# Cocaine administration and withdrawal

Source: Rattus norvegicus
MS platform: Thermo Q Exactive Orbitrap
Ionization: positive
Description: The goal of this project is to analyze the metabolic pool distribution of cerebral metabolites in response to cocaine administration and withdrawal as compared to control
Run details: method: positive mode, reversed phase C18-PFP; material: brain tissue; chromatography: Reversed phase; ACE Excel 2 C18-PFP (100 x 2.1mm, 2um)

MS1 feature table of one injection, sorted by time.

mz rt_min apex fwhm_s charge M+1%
413.3 5.42 3.5e4 3 - -
811.6 5.42 3.4e4 2 - -
612.4 5.42 3.2e4 7 - -
584.4 5.42 3.0e4 15 - -
640.4 5.43 1.4e5 2 1 37
639.5 5.43 8.0e4 3 - -
722.4 5.43 7.1e4 2 1 53
766.4 5.43 5.4e4 2 1 60
344.2 5.43 4.4e4 6 - -
596.3 5.43 4.3e4 6 - -
630.4 5.43 3.7e4 4 - -
279.2 5.43 3.5e4 5 - -
728.5 5.43 3.5e4 3 - -
662.6 5.43 3.4e4 3 - -
603.3 5.43 3.4e4 19 - -
475.2 5.43 3.3e4 6 - -
672.3 5.43 3.1e4 6 - -
634.4 5.43 1.4e5 2 1 40
566.3 5.43 1.1e5 5 - -
678.4 5.43 7.9e4 3 - -
679.6 5.43 6.6e4 4 - -
540.1 5.43 5.9e4 3 - -
274.4 5.43 5.0e4 8 - -
595.4 5.43 4.9e4 6 - -
683.7 5.43 4.8e4 3 1 69
601.5 5.43 3.9e4 5 - -
682.0 5.43 3.8e4 4 - -
587.6 5.43 3.2e4 5 - -
590.5 5.44 1.1e5 2 1 36
414.3 5.44 9.0e4 2 1 42
551.5 5.44 7.1e4 2 1 47
459.4 5.44 7.0e4 3 - -
680.4 5.44 6.1e4 3 1 47
463.4 5.44 5.7e4 2 - -
589.8 5.44 4.6e4 2 - -
278.2 5.44 4.2e4 2 - -
322.2 5.44 4.0e4 3 - -
540.9 5.44 3.9e4 2 - -
410.3 5.44 3.7e4 3 - -
349.3 5.44 3.4e4 8 - -
